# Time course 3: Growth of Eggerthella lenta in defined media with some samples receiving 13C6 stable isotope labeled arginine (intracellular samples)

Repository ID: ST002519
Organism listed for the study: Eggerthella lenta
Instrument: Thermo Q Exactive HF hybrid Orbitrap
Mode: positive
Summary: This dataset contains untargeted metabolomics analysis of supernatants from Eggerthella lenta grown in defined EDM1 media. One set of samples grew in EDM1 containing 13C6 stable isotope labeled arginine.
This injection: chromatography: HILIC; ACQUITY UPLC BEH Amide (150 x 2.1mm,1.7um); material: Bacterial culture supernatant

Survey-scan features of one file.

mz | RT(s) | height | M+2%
144.988 | 223 | 7.5e4 | -
99.969 | 223 | 5.3e4 | -
241.228 | 223 | 4.9e4 | -
203.125 | 223 | 3.5e4 | -
210.185 | 223 | 3.3e4 | -
214.126 | 223 | 8.6e4 | -
214.057 | 223 | 6.7e4 | -
209.184 | 223 | 3.6e4 | -
213.868 | 223 | 3.2e4 | -
130.123 | 223 | 2.8e4 | -
196.117 | 225 | 4.4e4 | -
200.074 | 225 | 4.4e4 | -
141.972 | 225 | 2.7e4 | -
168.920 | 225 | 2.6e4 | -
161.973 | 225 | 3.2e4 | -
215.105 | 226 | 9.8e4 | -
214.133 | 226 | 6.0e4 | -
338.342 | 226 | 6.0e4 | -
231.130 | 226 | 5.3e4 | -
196.944 | 226 | 2.9e4 | -
193.106 | 226 | 3.4e4 | -
99.969 | 226 | 3.1e4 | -
433.331 | 226 | 2.8e4 | -
494.812 | 227 | 4.2e4 | -
182.942 | 227 | 4.0e4 | -
214.123 | 228 | 7.4e4 | -
407.822 | 228 | 3.6e4 | -
197.168 | 228 | 9.0e4 | -
183.985 | 229 | 1.2e5 | -
215.151 | 229 | 3.5e4 | -
306.902 | 230 | 4.4e4 | -
214.139 | 230 | 3.7e4 | -
197.980 | 230 | 3.3e4 | -
214.116 | 231 | 1.3e5 | -
184.134 | 231 | 4.1e4 | -
198.177 | 231 | 2.6e5 | -
196.118 | 231 | 6.2e4 | -
99.969 | 231 | 4.9e4 | -
213.975 | 231 | 4.4e4 | -
176.960 | 231 | 4.3e4 | -
215.035 | 231 | 3.7e4 | -
160.031 | 231 | 3.5e4 | -
104.959 | 231 | 3.1e4 | -
141.952 | 232 | 1.4e5 | -
196.187 | 232 | 7.1e4 | -
337.121 | 232 | 2.8e4 | -
331.916 | 232 | 4.7e4 | -
144.963 | 232 | 3.5e4 | -
437.179 | 232 | 2.8e4 | -
89.071 | 232 | 2.6e4 | -
196.152 | 233 | 6.6e4 | -
106.050 | 233 | 3.0e4 | -
198.134 | 233 | 3.2e4 | -
196.222 | 234 | 5.2e4 | -
241.228 | 234 | 3.7e4 | -
420.319 | 234 | 3.1e4 | -
214.150 | 235 | 2.1e5 | -
115.964 | 235 | 8.2e4 | -
196.184 | 235 | 8.2e4 | -
196.119 | 235 | 7.1e4 | -
99.969 | 235 | 6.9e4 | -
336.312 | 235 | 4.1e4 | -
245.114 | 235 | 3.6e4 | -
119.071 | 235 | 3.2e4 | -
161.973 | 235 | 3.2e4 | -
101.071 | 235 | 2.9e4 | -
183.985 | 235 | 1.0e5 | -
99.014 | 235 | 6.2e4 | -
196.181 | 236 | 2.3e5 | -
214.972 | 236 | 1.1e5 | -
215.105 | 236 | 9.8e4 | -
198.196 | 236 | 8.6e4 | -
231.130 | 236 | 6.1e4 | -
258.886 | 236 | 4.7e4 | -
170.154 | 236 | 4.2e4 | -
184.989 | 236 | 8.5e4 | -
77.999 | 236 | 4.2e4 | -
149.024 | 236 | 2.7e4 | -
233.122 | 237 | 5.6e4 | -
320.884 | 237 | 3.6e4 | -
168.920 | 237 | 3.3e4 | -
197.168 | 238 | 7.7e4 | -
201.976 | 238 | 5.6e4 | -
313.144 | 238 | 4.5e4 | -
194.159 | 238 | 4.2e4 | -
206.067 | 238 | 3.6e4 | -
60.058 | 238 | 3.2e4 | -
214.147 | 238 | 3.0e5 | -
214.067 | 238 | 2.0e5 | -
214.116 | 238 | 1.3e5 | -
214.977 | 238 | 8.3e4 | -
213.208 | 238 | 7.7e4 | -
196.219 | 238 | 7.2e4 | -
214.122 | 238 | 6.0e4 | -
110.522 | 238 | 5.4e4 | -
277.860 | 238 | 5.0e4 | -
230.248 | 238 | 4.8e4 | -
212.165 | 238 | 3.8e4 | -
184.540 | 238 | 3.6e4 | -
119.975 | 238 | 2.9e4 | -
